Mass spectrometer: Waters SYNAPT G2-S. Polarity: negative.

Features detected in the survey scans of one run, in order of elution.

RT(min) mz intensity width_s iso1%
7.71 397.184 1.5e3 15 -
7.71 425.251 1.5e3 15 -
7.71 469.278 6.0e2 52 -
7.71 373.221 5.2e2 20 -
7.71 223.171 2.9e2 28 -
7.71 134.060 2.2e2 40 -
7.71 391.176 2.1e2 28 -
7.79 409.185 8.5e2 16 -
7.79 283.190 2.7e2 40 -
7.84 394.173 4.6e2 28 -
7.84 473.274 3.3e2 61 -
7.84 497.267 2.6e2 25 -
7.84 154.946 1.8e2 40 -
7.92 279.613 1.4e3 41 48
7.92 465.209 1.1e3 85 -
7.92 417.227 4.4e2 25 -
7.92 295.189 3.4e2 16 -
7.92 600.225 3.0e2 76 -
7.92 468.893 1.7e2 28 -
7.98 385.221 9.9e2 21 -
7.98 289.618 7.8e2 53 -
7.98 183.012 4.7e2 36 -
7.98 129.936 2.2e2 61 -
8.06 441.251 9.2e2 15 -
8.06 187.941 3.2e2 80 -
8.12 393.172 8.7e2 59 -
8.12 398.883 3.3e2 36 -
8.12 176.895 2.1e2 33 -
8.12 588.896 1.9e2 28 -
8.12 479.225 1.9e2 28 -
8.12 213.016 1.3e2 15 -
8.12 191.918 1.1e2 43 -
8.17 267.144 2.4e2 48 -
8.17 333.132 1.4e2 43 -
8.17 620.841 1.3e2 28 -
8.25 579.336 2.5e2 40 -
8.25 158.868 1.9e2 28 -
8.31 411.236 4.6e2 48 -
8.31 311.223 4.3e2 24 -
8.31 157.931 2.5e2 51 -
8.31 145.932 2.4e2 23 -
8.31 337.207 2.0e2 33 -
8.39 529.303 5.4e2 23 -
8.39 243.196 4.9e2 52 -
8.39 174.864 3.8e2 112 -
8.39 240.909 2.4e2 52 -
8.39 248.082 2.1e2 25 -
8.39 222.839 1.1e2 28 -
8.45 150.916 4.6e2 43 -
8.45 344.864 2.5e2 64 -
8.45 358.844 1.9e2 33 -
8.45 235.909 1.7e2 31 -
8.52 494.820 2.7e2 68 -
8.58 231.931 2.9e2 44 -
8.58 316.872 2.0e2 44 -
8.58 196.905 1.7e2 31 -
8.64 269.212 4.3e2 56 -
8.64 260.916 4.1e2 148 -
8.77 313.238 5.8e2 21 -
8.77 395.247 3.4e2 33 -
8.85 192.929 4.4e2 96 -
8.85 224.566 4.2e2 25 -
8.85 343.249 3.7e2 31 -
8.85 307.194 3.1e2 76 -
8.85 328.156 2.7e2 16 -
8.85 412.865 2.2e2 28 -
8.91 321.211 2.6e2 79 -
8.91 279.163 2.4e2 52 -
8.91 134.061 1.9e2 25 -
8.99 295.227 3.1e2 40 -
8.99 250.840 3.0e2 36 -
8.99 118.933 2.2e2 36 -
8.99 832.636 1.0e2 23 -
9.05 309.172 4.1e2 49 -
9.05 312.170 2.1e2 59 -
9.05 160.935 2.1e2 31 -
9.05 257.211 1.8e2 41 -
9.10 473.281 9.8e2 48 36
9.10 396.889 5.6e2 109 -
9.18 330.898 3.8e2 61 -
9.18 464.880 2.1e2 28 -
9.24 367.244 1.4e3 20 -
9.24 328.903 5.8e2 56 -
9.32 297.243 1.3e3 21 -
9.32 309.145 8.4e2 13 -
9.32 176.894 2.9e2 61 -
9.32 384.860 2.5e2 53 -
9.38 258.915 8.6e2 41 -
9.38 146.939 6.4e2 117 -
9.38 102.948 5.0e2 92 -
9.38 285.243 3.6e2 41 -
9.38 341.206 3.2e2 81 -
9.38 337.200 3.1e2 21 -
9.38 682.809 2.7e2 45 -
9.38 600.851 2.5e2 28 -
9.46 190.928 1.3e3 52 -
9.46 326.903 1.1e3 73 -
9.46 546.833 4.4e2 56 -
9.46 283.226 4.2e2 28 -
9.46 100.926 3.2e2 173 -
9.46 383.188 2.5e2 36 -
9.46 165.042 2.4e2 35 -
9.46 530.864 2.3e2 35 -
9.46 295.224 1.7e2 20 -
9.52 394.889 1.1e3 48 -
9.52 410.859 8.1e2 48 -
9.52 114.934 7.8e2 105 -
9.52 199.850 4.9e2 53 -
9.52 180.899 4.4e2 40 -
9.52 462.877 3.9e2 36 -
9.52 316.780 2.8e2 36 -
9.52 662.736 2.7e2 64 -
9.52 746.693 2.6e2 20 -
9.52 750.798 2.3e2 64 -
9.52 194.924 2.2e2 71 -
9.52 830.741 2.1e2 28 -
9.52 804.658 2.1e2 48 -
9.52 824.715 2.0e2 33 -
9.52 362.817 2.0e2 53 -
9.52 368.795 1.9e2 40 -
9.52 842.696 1.6e2 35 -
9.57 256.846 7.9e2 28 -
9.57 494.819 6.5e2 40 -
9.57 630.794 5.8e2 36 -
9.57 588.895 5.2e2 112 -
9.57 834.754 4.3e2 53 -
9.57 217.854 3.8e2 23 -
9.57 146.923 3.4e2 81 -
9.57 187.942 3.2e2 117 -
9.57 688.752 2.7e2 43 -
9.57 343.872 2.6e2 23 -
9.57 272.887 2.2e2 84 -
9.57 840.705 2.1e2 41 -
9.57 788.686 1.9e2 92 -
9.57 756.741 1.8e2 35 -
9.65 271.227 1.0e3 28 -
9.65 118.927 7.6e2 52 -
9.65 407.186 7.1e2 56 -
9.65 358.842 4.7e2 32 -
9.65 614.823 4.6e2 32 -
9.65 177.903 4.4e2 40 -
9.65 307.157 3.6e2 20 -
9.65 184.916 3.4e2 53 -
9.65 452.757 2.2e2 40 -
9.71 216.853 9.6e2 36 -
9.71 353.141 9.2e2 28 -
9.71 377.271 8.3e2 33 -
9.71 358.845 6.8e2 40 -
9.71 442.801 6.0e2 25 -
9.71 348.885 5.5e2 61 -
9.71 646.765 5.2e2 43 -
9.71 332.843 4.3e2 64 -
9.71 584.813 3.5e2 40 -
9.71 730.813 3.5e2 32 -
9.71 804.741 3.5e2 64 -
9.71 246.037 3.4e2 32 -
9.71 782.740 3.3e2 107 -
9.71 138.910 3.2e2 53 -
9.71 400.832 3.1e2 32 -
9.71 296.889 2.5e2 96 -
9.71 662.746 2.5e2 49 -
9.71 432.775 2.4e2 33 -
9.71 300.811 2.4e2 20 -
9.71 386.861 2.2e2 76 -
9.71 668.771 2.2e2 40 -
9.71 740.676 2.1e2 28 -
9.71 664.826 1.9e2 28 -
9.71 384.765 1.7e2 32 -
9.71 754.726 1.7e2 28 -
9.71 432.858 1.6e2 23 -
9.79 206.898 1.1e3 68 -
9.79 201.858 6.5e2 92 -
9.79 432.193 5.4e2 52 -
9.79 510.787 5.0e2 16 -
9.79 562.806 4.6e2 53 -
9.79 308.916 4.5e2 56 -
9.79 808.832 3.5e2 48 -
9.79 254.905 3.0e2 56 -
9.79 560.797 2.6e2 53 -
9.79 578.776 2.5e2 25 -
9.79 656.881 2.5e2 81 -
9.79 213.038 2.4e2 48 -
9.85 431.191 1.1e3 56 -
9.85 222.840 9.6e2 71 -
9.85 170.944 7.3e2 33 -
9.85 762.752 5.2e2 25 -
9.85 290.858 5.0e2 68 -
9.85 714.756 4.6e2 64 -
9.85 694.773 4.6e2 56 -
9.85 772.783 4.2e2 43 -
9.85 102.932 4.0e2 76 -
9.85 228.902 3.9e2 68 -
9.85 142.928 3.8e2 76 -
9.85 474.834 3.5e2 45 -
9.85 662.825 2.9e2 25 -
9.85 824.728 2.9e2 15 -
9.85 814.679 2.7e2 36 -
9.85 184.863 2.6e2 77 -
9.85 348.814 2.5e2 48 -
9.85 179.055 2.3e2 84 -
9.85 598.850 2.2e2 63 -
9.85 774.709 2.2e2 33 -
9.85 379.268 2.1e2 25 -
9.85 280.829 2.1e2 21 -
9.85 500.836 2.1e2 28 -
9.85 500.765 1.7e2 25 -
9.93 306.823 1.2e3 63 -
9.93 307.194 8.1e2 56 -
9.93 374.812 8.0e2 35 -
9.93 145.924 7.0e2 84 -
9.93 798.709 4.5e2 48 -
9.93 239.835 4.2e2 71 -
9.93 840.688 3.8e2 32 -
9.93 704.729 3.3e2 60 -
9.93 390.784 2.9e2 53 -
9.93 814.691 2.7e2 81 -
9.93 416.805 2.4e2 81 -
9.93 144.044 2.2e2 28 -
9.93 696.773 2.1e2 32 -
9.93 132.901 1.8e2 20 -
9.99 342.872 1.3e3 61 -
9.99 478.847 5.6e2 64 -
9.99 433.191 4.8e2 36 -
9.99 442.892 4.7e2 132 -
9.99 348.897 4.5e2 20 -
9.99 720.780 4.4e2 45 -
9.99 578.782 4.3e2 53 -
9.99 223.841 2.8e2 71 -
9.99 199.853 2.7e2 28 -
9.99 814.779 2.6e2 33 -
9.99 195.051 2.6e2 23 -
9.99 684.744 2.1e2 117 -
9.99 448.837 2.0e2 28 -
10.04 426.832 7.4e2 52 -
10.04 312.835 6.3e2 56 -
10.04 442.805 5.4e2 36 -
10.04 510.794 5.0e2 12 -
10.04 526.762 3.5e2 53 -
10.04 322.796 3.2e2 48 -
10.04 195.905 3.1e2 101 -
10.04 198.864 2.9e2 84 -
10.04 250.146 2.6e2 15 -
10.04 254.925 2.5e2 48 -
10.04 621.847 2.4e2 40 -
10.04 254.808 2.3e2 76 -
10.04 128.035 2.2e2 33 -
10.04 196.869 2.0e2 73 -
10.12 212.911 7.4e2 84 -
10.12 157.012 4.3e2 84 -
10.12 236.840 3.3e2 48 -
10.12 239.068 3.1e2 28 -
10.12 842.772 2.4e2 44 -
10.12 230.900 2.1e2 92 -
10.12 129.936 1.8e2 61 -
10.12 574.776 1.7e2 28 -
10.18 337.205 1.1e3 33 20
10.18 367.157 8.2e2 31 -
10.18 183.013 7.2e2 23 -
10.18 177.903 2.0e2 33 -
10.18 308.196 1.6e2 28 -
10.26 704.795 4.7e2 61 -
10.26 698.781 3.7e2 69 -
10.26 328.812 2.7e2 35 -
10.26 142.996 2.3e2 68 -
10.26 444.894 2.2e2 31 -
10.26 280.910 1.8e2 44 -
10.32 433.184 2.5e2 36 -
10.32 578.866 2.4e2 79 -
10.32 714.747 2.3e2 28 -
10.39 101.934 1.1e3 112 -
10.39 652.780 5.2e2 25 -
10.39 238.814 3.1e2 64 -
10.45 333.135 6.0e2 33 -
10.45 806.734 3.8e2 31 -
10.45 730.718 2.9e2 89 -
10.45 307.823 2.4e2 72 -
10.45 846.712 2.1e2 92 -
10.45 125.929 1.8e2 108 -
10.51 536.882 1.3e3 92 -
10.51 202.858 2.7e2 84 -
10.51 392.877 2.5e2 77 -
10.51 746.696 2.5e2 36 -
10.51 165.041 2.3e2 36 -
10.51 668.757 2.2e2 95 -
10.51 544.827 2.1e2 28 -
10.51 690.829 1.6e2 28 -
10.51 758.814 1.6e2 31 -
10.51 176.895 1.5e2 28 -
10.51 458.772 1.4e2 28 -
10.59 280.899 4.9e2 31 -
10.59 594.839 4.7e2 36 -
10.59 814.770 3.4e2 28 -
10.59 788.752 3.4e2 51 -
10.59 748.785 2.6e2 125 -
10.59 834.751 2.3e2 16 -
10.59 830.657 2.3e2 43 -
10.59 773.788 1.6e2 44 -
10.59 492.816 1.1e2 24 -
10.65 778.733 4.2e2 31 -
10.65 622.843 3.1e2 112 -
10.65 328.808 2.6e2 52 -
10.65 816.781 1.9e2 31 -
10.65 721.778 1.9e2 44 -
10.65 265.938 1.9e2 25 -
10.65 239.065 1.4e2 69 -
10.65 365.234 1.3e2 31 -
10.65 842.709 1.3e2 21 -
10.72 612.813 3.8e2 31 -
10.72 410.853 3.1e2 20 -
10.72 318.949 2.5e2 72 -
10.72 644.754 2.1e2 40 -
10.72 296.870 2.1e2 28 -
10.78 244.975 4.3e2 43 -
10.78 225.954 2.6e2 15 -
10.78 299.148 2.5e2 31 -
10.78 263.959 1.4e2 24 -
10.86 128.928 6.2e2 207 -
10.86 724.867 2.3e2 20 -
10.86 664.827 1.9e2 49 -
10.86 824.699 1.5e2 56 -
10.92 141.924 4.4e2 64 -
10.92 102.932 3.6e2 56 -
10.92 570.825 2.8e2 44 -
10.92 600.765 1.9e2 56 -
10.92 518.813 1.9e2 23 -
10.92 654.782 1.8e2 59 -
10.92 177.903 1.0e2 40 -
10.98 500.838 7.3e2 67 -
10.98 610.806 3.4e2 24 -
10.98 220.955 3.2e2 97 -
10.98 689.830 2.6e2 36 -
10.98 132.900 1.9e2 33 -
10.98 374.817 1.6e2 20 -
11.05 154.947 4.0e2 67 -
11.05 338.865 2.9e2 143 -
11.05 846.719 2.8e2 63 -
11.05 333.923 2.8e2 33 -
11.05 402.908 2.8e2 80 -
11.05 392.874 1.8e2 67 -
11.05 714.749 1.4e2 72 -
11.11 486.862 3.0e2 36 -
11.11 271.063 2.6e2 163 -
11.11 469.897 2.2e2 44 -
11.11 500.829 2.0e2 49 -
11.19 233.971 3.5e2 36 -
11.19 149.994 2.6e2 56 -
11.19 490.814 2.3e2 64 -
11.19 820.688 1.4e2 31 -
11.25 740.842 4.6e2 64 -
11.25 600.777 4.5e2 24 -
11.25 308.913 3.2e2 28 -
11.25 250.965 2.5e2 112 -
11.25 132.868 2.4e2 59 -
11.25 444.888 2.0e2 59 -
11.25 350.890 1.9e2 44 -
11.25 612.809 1.9e2 51 -
11.25 195.063 1.9e2 44 -
11.25 408.847 1.8e2 56 -
11.25 789.770 1.6e2 28 -
11.25 185.005 1.6e2 24 -
11.25 263.959 1.4e2 31 -
11.33 756.813 6.0e2 71 26
11.33 790.762 3.5e2 24 -
11.33 690.828 3.2e2 35 -
11.33 560.794 2.5e2 36 -
11.33 307.193 1.7e2 31 -
11.38 626.784 4.6e2 64 -
11.38 804.726 3.1e2 36 -
11.38 806.784 1.5e2 36 -
11.44 236.960 3.0e2 164 -
11.44 144.045 2.0e2 76 -
11.44 165.041 1.9e2 40 -
11.44 340.865 1.4e2 33 -
11.52 187.097 2.9e2 115 -
11.52 222.842 2.6e2 40 -
11.52 832.745 2.1e2 72 -
11.52 146.922 1.7e2 36 -
11.58 418.882 2.6e2 91 -
11.66 237.945 5.0e2 41 -
11.66 822.719 2.8e2 52 -
11.66 490.810 2.8e2 64 -
11.66 780.738 2.8e2 20 -
11.71 340.203 7.7e2 28 -
11.71 806.725 2.4e2 48 -
11.71 278.971 2.0e2 40 -
11.71 206.988 1.8e2 64 -
11.79 794.711 4.6e2 28 -
11.79 712.749 2.6e2 36 -
11.79 434.856 2.3e2 16 -
11.79 684.733 1.6e2 35 -
11.79 328.902 1.5e2 59 -
11.85 250.144 4.2e2 69 -
11.85 246.038 2.6e2 87 -
11.85 537.885 2.4e2 28 -
11.85 832.794 2.2e2 28 -
11.85 118.928 1.7e2 20 -
11.85 831.746 1.6e2 48 -
11.91 736.758 4.2e2 76 -
11.91 244.974 2.5e2 59 -
11.91 822.755 2.4e2 56 -
